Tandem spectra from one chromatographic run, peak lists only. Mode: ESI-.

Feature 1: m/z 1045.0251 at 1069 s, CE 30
269.4909:172,
369.5944:158,
437.4370:999,
637.8627:166

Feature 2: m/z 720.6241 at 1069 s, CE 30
83.0248:283,
88.0331:37,
112.9854:999,
213.9806:38,
281.2488:71,
434.6769:40,
603.7360:39

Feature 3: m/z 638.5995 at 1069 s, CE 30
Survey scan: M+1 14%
71.0675:334,
253.2178:516,
254.2209:604,
285.7934:363,
324.3358:333,
353.3519:333,
354.3493:352,
395.3725:459,
396.3793:999,
397.3857:973,
409.3874:809,
591.5775:431,
621.6009:387,
638.5988:488

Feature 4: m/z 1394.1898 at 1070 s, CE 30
229.8965:811,
240.2420:752,
281.2479:850,
295.2662:797,
808.8893:999

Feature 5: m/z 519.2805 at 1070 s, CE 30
59.0139:855,
133.8556:382,
338.8297:297,
429.3380:304,
437.4375:999

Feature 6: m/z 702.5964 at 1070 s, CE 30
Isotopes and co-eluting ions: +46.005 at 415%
90.3926:891,
169.9301:815,
207.3856:999,
659.6476:959

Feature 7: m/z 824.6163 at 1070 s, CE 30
143.0721:593,
187.0614:288,
277.2162:348,
281.2487:205,
305.0855:190,
305.2472:999,
824.6245:275

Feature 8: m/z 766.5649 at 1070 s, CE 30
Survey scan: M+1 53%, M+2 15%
96.9602:40,
97.0660:40,
100.9335:999,
129.0195:48,
129.0552:45,
158.9754:721,
159.0664:52,
159.9769:36,
189.0221:23,
273.8756:23

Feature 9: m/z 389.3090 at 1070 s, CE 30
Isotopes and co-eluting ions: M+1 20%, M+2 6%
59.0138:999,
87.0089:51,
162.0934:31,
194.0725:29

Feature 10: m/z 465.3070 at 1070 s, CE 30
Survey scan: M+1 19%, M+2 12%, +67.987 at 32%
59.0138:999,
61.9884:142,
219.2535:111,
276.7269:95,
332.2386:110,
340.3318:105,
405.2879:284

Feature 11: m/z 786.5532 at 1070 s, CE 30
116.9728:30,
117.0197:40,
140.0118:54,
148.9525:123,
267.2329:180,
281.2490:259,
295.2643:999,
296.2687:44,
311.2953:331,
312.3000:29,
325.3123:65,
339.3273:82,
508.3422:39,
668.6188:31

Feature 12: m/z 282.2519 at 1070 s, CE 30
62.2435:65,
75.1860:71,
85.8181:86,
118.0814:71,
156.1176:74,
273.6858:71,
282.2516:999

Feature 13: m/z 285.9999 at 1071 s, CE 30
59.0138:999,
87.5597:244,
113.6100:197,
139.4330:240,
206.7151:244,
264.7933:212

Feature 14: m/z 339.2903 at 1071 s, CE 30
339.2879:999,
354.0341:185,
388.2560:168,
1513.1732:181,
1814.5295:180

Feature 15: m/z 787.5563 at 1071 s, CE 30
116.9283:61,
140.0116:65,
168.0438:60,
267.2323:390,
268.2366:196,
281.2462:124,
282.2534:92,
295.2642:999,
296.2674:607,
311.2957:336,
312.2991:232,
339.3277:116,
340.3302:84,
509.3446:55

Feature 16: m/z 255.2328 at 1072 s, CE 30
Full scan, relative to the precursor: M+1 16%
255.1233:8,
255.1622:8,
255.1979:83,
255.2325:999,
255.2591:16

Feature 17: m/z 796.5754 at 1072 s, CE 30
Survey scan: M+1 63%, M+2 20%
100.9335:999,
127.0014:208,
127.0406:176,
148.0497:46,
158.9753:710,
159.0664:91,
159.9762:39,
277.8847:41,
406.3578:44,
668.6189:167

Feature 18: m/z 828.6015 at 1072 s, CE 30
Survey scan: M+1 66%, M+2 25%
97.0658:46,
100.9335:999,
101.0245:50,
101.9338:32,
115.9215:23,
119.0350:22,
158.9754:728,
159.0664:48,
159.9760:22,
648.6235:24

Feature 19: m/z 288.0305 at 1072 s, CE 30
59.0138:999,
185.9631:55,
203.9730:91,
227.9730:158,
228.9803:42

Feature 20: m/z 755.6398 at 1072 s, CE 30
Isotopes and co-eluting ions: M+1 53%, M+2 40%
87.0089:930,
100.9339:236,
121.0296:575,
158.9746:232,
281.2510:445,
295.2654:999,
309.2801:837

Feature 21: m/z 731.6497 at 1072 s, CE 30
253.9738:29,
281.2490:34,
282.2524:48,
283.2665:32,
384.3559:59,
385.3582:31,
427.3968:34,
428.4052:61,
439.4022:66,
441.4017:35,
478.3084:31,
669.6205:68,
670.6186:143,
671.6302:999

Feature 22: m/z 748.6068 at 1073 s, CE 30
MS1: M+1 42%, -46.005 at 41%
78.9191:999,
100.5635:387,
265.3593:428,
310.5085:382

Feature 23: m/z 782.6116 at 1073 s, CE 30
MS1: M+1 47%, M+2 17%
112.9854:999,
113.9894:32,
307.2655:38,
308.2697:38

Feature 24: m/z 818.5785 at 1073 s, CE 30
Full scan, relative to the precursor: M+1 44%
127.3301:25,
131.2169:25,
148.9524:999,
163.3213:27,
337.8565:29,
347.4980:26,
593.4296:31

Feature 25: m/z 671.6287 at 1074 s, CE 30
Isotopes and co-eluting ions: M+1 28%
158.9753:40,
338.3523:52,
383.3592:35,
384.3619:60,
385.3627:107,
386.3620:45,
426.3871:31,
427.4004:57,
428.4028:66,
429.4059:71,
439.3969:50,
440.3989:66,
635.6009:40,
671.6292:999

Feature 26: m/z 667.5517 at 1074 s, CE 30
241.2173:203,
253.2172:222,
270.2434:150,
302.2698:71,
337.3474:329,
365.3423:97,
382.3684:198,
383.3529:999,
408.3828:102,
426.3951:651,
438.3953:504,
607.5848:196,
632.5947:69,
650.6092:111

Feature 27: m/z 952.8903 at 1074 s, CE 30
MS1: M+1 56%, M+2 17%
281.2500:123,
383.3564:119,
438.3989:109,
668.6193:999,
669.6250:180

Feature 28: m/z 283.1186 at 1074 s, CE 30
59.0139:859,
83.0499:999,
201.0251:782,
239.1653:809,
239.1967:835

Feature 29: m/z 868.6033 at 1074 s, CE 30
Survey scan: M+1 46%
155.1072:38,
199.0974:33,
210.8979:29,
267.2330:999,
268.2346:43,
281.2490:56,
295.2651:250,
311.2962:87,
339.3255:315,
339.3656:28,
592.2232:30,
668.6194:43,
786.5999:338,
787.6075:41

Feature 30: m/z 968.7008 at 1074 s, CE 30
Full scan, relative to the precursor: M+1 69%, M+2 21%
101.0249:63,
119.0352:49,
141.0167:999,
299.1494:46,
646.6167:205,
664.6305:140,
668.6182:63,
793.9705:45,
826.6769:310,
827.6917:78,
848.6558:258,
889.4525:55

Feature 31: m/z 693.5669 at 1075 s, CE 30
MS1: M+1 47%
78.7285:424,
604.5648:999,
633.5957:642

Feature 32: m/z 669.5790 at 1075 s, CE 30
241.2174:285,
253.2172:326,
254.2203:183,
337.3475:395,
338.3513:344,
382.3674:161,
383.3536:928,
384.3564:999,
426.3950:465,
427.3983:747,
438.3958:366,
439.3983:614,
633.6012:138,
651.6130:196

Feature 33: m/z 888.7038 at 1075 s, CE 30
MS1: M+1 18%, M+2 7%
112.0161:213,
119.0345:238,
168.0432:582,
378.7606:224,
815.6655:603,
829.6851:999

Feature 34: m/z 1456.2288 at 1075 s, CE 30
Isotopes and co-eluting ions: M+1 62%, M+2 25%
267.2324:999,
295.2649:182,
339.3270:172,
354.7083:105,
536.4020:89,
786.6016:440,
1362.5449:108

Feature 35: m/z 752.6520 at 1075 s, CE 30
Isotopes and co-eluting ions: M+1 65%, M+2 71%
81.3138:177,
83.0251:999,
102.9683:193,
140.8310:172

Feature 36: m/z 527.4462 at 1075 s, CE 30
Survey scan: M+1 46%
59.0137:84,
61.9883:86,
179.0985:58,
427.8687:59,
527.4484:999

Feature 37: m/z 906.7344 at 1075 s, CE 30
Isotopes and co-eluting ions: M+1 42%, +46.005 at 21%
161.8979:30,
168.0430:378,
169.0470:53,
829.6829:85,
831.6938:133,
832.6979:999,
833.6920:69

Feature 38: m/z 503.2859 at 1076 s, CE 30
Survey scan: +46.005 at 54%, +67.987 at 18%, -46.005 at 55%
59.0139:999,
87.0089:441,
233.1662:411,
270.7320:329

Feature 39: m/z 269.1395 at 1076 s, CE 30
185.1726:999

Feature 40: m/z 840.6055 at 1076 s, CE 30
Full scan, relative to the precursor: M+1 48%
99.9774:63,
127.0763:75,
160.8127:65,
171.0657:77,
281.2491:856,
295.2652:550,
309.2799:999,
397.8838:72,
448.3237:74,
466.3363:76,
668.6183:106,
758.6046:613

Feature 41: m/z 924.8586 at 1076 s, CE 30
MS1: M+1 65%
281.2495:497,
668.6242:999

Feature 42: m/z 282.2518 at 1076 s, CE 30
83.8602:69,
117.0079:74,
127.2851:78,
129.1890:71,
236.6445:76,
282.2520:999

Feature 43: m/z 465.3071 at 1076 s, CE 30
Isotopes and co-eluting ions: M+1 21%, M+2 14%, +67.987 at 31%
59.0138:999,
70.0711:113,
153.0005:102,
405.2863:425

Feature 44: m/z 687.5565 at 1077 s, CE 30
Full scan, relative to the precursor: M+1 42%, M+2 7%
91.9742:817,
95.9641:947,
125.0114:777,
136.8929:851,
373.9519:905,
474.1407:999,
597.2659:978,
628.3812:919

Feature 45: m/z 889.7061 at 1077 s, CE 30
168.0429:627,
392.1060:220,
476.7311:205,
555.3195:224,
815.6650:703,
829.6860:999

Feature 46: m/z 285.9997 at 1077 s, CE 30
56.0332:187,
59.0138:999,
178.9118:183

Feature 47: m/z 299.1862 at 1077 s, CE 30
59.0139:817,
87.0089:429,
120.1492:221,
217.0033:999,
299.1899:583

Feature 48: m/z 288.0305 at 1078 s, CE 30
59.0138:999,
185.9628:46,
203.9728:99,
227.9730:132,
228.9802:52

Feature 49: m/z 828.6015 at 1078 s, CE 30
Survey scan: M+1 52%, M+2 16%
89.0245:270,
100.9334:827,
119.0357:165,
158.9751:744,
168.0429:999,
252.0031:117,
281.2498:495,
285.0732:113,
339.3267:321,
647.6141:183,
665.6275:183

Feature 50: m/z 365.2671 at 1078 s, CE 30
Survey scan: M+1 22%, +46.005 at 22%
86.9981:102,
95.6381:105,
121.1805:116,
283.2643:999,
365.2695:262

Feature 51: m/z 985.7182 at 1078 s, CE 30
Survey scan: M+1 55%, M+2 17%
141.0168:999,
142.0204:47,
168.0437:112,
357.6706:30,
758.6024:39,
829.6800:372,
830.6870:82

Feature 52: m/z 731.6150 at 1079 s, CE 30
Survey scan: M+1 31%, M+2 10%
92.8982:225,
145.0859:253,
281.2487:855,
282.2516:414,
283.2645:999,
295.9012:274,
526.9193:260

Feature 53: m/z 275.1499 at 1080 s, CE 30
59.0139:436,
137.0930:295,
143.0720:555,
246.8653:337,
275.1529:999

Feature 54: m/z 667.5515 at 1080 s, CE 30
148.1488:133,
167.9033:131,
172.0747:129,
253.2167:165,
356.2650:147,
383.3574:211,
426.3938:162,
577.5665:173,
607.5889:999,
608.5889:360

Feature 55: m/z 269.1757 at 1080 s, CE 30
67.5968:412,
87.5965:381,
105.4005:359,
106.1474:348,
198.7308:360,
269.1761:999

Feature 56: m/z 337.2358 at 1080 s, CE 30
64.0166:245,
216.0467:254,
255.2331:999

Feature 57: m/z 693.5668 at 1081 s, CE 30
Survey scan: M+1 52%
162.6907:999,
196.8900:669,
204.8549:614

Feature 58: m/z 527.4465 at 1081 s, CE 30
61.9883:97,
132.1496:58,
146.1154:52,
278.8007:65,
527.4479:999

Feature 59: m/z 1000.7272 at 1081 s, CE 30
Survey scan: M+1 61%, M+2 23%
112.8612:217,
141.0172:828,
438.3952:322,
466.4265:305,
858.7111:999,
859.7014:237,
880.6926:547

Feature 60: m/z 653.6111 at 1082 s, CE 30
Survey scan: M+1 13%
69.6803:971,
110.3168:916,
182.5963:999,
267.0744:910,
386.3446:921

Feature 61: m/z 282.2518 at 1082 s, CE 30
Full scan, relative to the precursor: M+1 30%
53.0440:58,
154.1205:63,
201.0263:63,
278.8116:61,
282.2514:999

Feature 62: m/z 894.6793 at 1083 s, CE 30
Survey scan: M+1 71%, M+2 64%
119.0356:462,
119.0517:385,
284.1470:549,
466.4308:749,
575.1111:482,
858.6982:999

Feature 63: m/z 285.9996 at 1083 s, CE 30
51.0541:160,
52.9378:133,
56.9014:174,
59.0139:999

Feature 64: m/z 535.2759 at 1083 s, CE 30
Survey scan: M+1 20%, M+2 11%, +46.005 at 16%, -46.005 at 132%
59.0138:999,
119.8326:555,
129.1434:514,
168.8633:472,
411.7137:509

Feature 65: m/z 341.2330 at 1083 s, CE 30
59.0138:833,
87.0088:401,
112.9855:860,
172.1672:478,
341.2297:999

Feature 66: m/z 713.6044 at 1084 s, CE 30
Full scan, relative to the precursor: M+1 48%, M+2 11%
238.1157:36,
253.2143:43,
254.2211:39,
368.3617:41,
391.9831:43,
410.3984:75,
411.4051:82,
423.4076:53,
651.6106:66,
652.6158:319,
653.6213:999

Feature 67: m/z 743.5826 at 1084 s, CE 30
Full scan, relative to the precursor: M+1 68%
91.0035:397,
99.0416:390,
121.0297:999,
143.8400:393,
150.8123:364,
152.9959:610,
281.2498:955,
295.2667:628,
347.9474:371,
374.7957:371,
386.8526:387,
743.5790:420

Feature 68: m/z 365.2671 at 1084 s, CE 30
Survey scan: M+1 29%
54.4328:84,
54.6785:92,
59.0139:137,
84.6172:90,
90.3035:110,
91.5258:109,
102.5935:86,
103.5815:97,
117.4760:125,
140.4581:92,
181.2374:95,
283.2645:999,
343.4872:104,
365.2672:149

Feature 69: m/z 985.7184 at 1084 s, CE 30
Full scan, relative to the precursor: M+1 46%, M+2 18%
141.0167:999,
731.1379:134,
829.6788:407,
830.6652:144

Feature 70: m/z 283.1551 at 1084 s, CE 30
283.1552:7,
283.1982:10,
283.2643:999

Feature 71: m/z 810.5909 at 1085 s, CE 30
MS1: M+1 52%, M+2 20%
97.0661:45,
100.9335:999,
101.0246:24,
101.9340:33,
115.9208:22,
158.9754:735,
159.0661:54,
159.9771:27

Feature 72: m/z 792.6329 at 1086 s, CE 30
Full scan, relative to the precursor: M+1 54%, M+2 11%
139.0080:24,
141.0168:999,
175.8768:21,
650.6147:44

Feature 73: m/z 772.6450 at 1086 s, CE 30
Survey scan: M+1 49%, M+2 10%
121.0294:999,
337.3464:21,
383.3532:25,
408.3868:40,
602.5862:42,
603.5866:20,
632.6074:37,
650.6096:824,
651.6144:99,
772.6448:21

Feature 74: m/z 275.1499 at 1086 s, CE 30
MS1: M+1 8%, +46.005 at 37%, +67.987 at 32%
59.0138:999,
70.9583:276,
143.0718:351,
159.9226:287,
173.0623:324,
275.1519:914

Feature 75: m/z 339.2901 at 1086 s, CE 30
339.2020:128,
339.2888:999

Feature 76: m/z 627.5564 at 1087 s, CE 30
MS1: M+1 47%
112.3288:999,
164.2294:906,
173.0457:884

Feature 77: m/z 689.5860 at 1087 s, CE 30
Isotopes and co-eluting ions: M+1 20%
72.7107:256,
109.8327:268,
121.0297:999,
292.0723:354,
651.6125:556

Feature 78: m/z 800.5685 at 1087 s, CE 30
140.0116:62,
148.9525:123,
196.0379:24,
267.2332:24,
281.2486:999,
282.2524:43,
295.2642:86,
309.2798:254,
311.2955:86,
325.3105:28,
339.3268:352,
536.3718:29

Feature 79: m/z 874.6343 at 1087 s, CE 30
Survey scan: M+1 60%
141.0172:999,
508.4439:161,
800.6659:421,
801.6897:245

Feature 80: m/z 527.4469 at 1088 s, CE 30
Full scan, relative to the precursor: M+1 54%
59.0138:72,
84.9008:63,
121.0297:68,
527.4470:999

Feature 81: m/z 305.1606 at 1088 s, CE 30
59.0138:715,
77.0718:79,
113.0608:131,
141.0169:999

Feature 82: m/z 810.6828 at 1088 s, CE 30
97.0661:34,
100.9335:999,
101.0248:23,
101.9340:21,
115.9213:25,
158.9754:724,
159.0665:56,
159.9763:32

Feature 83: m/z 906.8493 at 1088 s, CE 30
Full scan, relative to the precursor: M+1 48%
141.0161:139,
147.0828:107,
650.6074:999,
651.6105:170,
832.6933:153

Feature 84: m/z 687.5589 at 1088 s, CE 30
83.0768:223,
92.9742:220,
101.1160:241,
130.0540:254,
194.8925:230,
374.2530:259,
651.6103:999

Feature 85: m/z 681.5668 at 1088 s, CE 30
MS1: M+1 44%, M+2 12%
223.2085:57,
270.2470:45,
351.3635:73,
378.3750:117,
379.3764:164,
397.3691:250,
422.3973:50,
440.4111:144,
452.4100:84,
573.5778:56,
591.5921:87,
620.5977:104,
621.6022:999,
622.5933:109

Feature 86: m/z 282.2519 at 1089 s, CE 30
83.0500:69,
170.2177:63,
201.0257:75,
282.2522:999

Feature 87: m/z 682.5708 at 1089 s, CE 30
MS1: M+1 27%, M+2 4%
241.2174:197,
253.2177:278,
270.2440:159,
302.2711:98,
351.3625:425,
379.3625:70,
396.3845:252,
397.3688:999,
422.4011:95,
440.4104:698,
452.4105:515,
622.5953:176,
646.6126:70,
664.6292:125

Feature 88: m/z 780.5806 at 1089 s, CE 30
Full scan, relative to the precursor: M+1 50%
100.9339:999,
127.0774:806,
303.2573:524,
650.6109:576

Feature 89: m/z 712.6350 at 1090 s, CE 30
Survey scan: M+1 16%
87.0509:81,
265.9129:83,
407.2767:89,
423.4022:132,
521.1505:93,
638.2812:96,
652.6184:172,
653.6238:999

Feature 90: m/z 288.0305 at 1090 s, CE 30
59.0138:999,
185.9633:45,
203.9731:125,
227.9729:165,
228.9812:45

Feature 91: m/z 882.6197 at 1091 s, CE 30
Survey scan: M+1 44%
140.0119:40,
281.2486:999,
282.2530:71,
295.2648:41,
309.2810:29,
339.3267:301,
536.3735:46,
800.6184:230,
801.6215:37

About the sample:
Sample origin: Caenorhabditis elegans
Mass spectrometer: Thermo Orbitrap ID-X Tribrid
Study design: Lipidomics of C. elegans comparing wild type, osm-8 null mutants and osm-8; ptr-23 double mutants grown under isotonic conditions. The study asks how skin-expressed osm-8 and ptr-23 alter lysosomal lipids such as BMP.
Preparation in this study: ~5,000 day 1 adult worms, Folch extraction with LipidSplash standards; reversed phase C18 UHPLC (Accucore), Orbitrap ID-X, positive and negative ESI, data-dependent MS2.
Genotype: wild type
Medium: NGM plates with OP50, 51 mM NaCl
Method: negative mode lipidomics, C18
Time: day 1 adult
Material: whole worms (day 1 adults)
Data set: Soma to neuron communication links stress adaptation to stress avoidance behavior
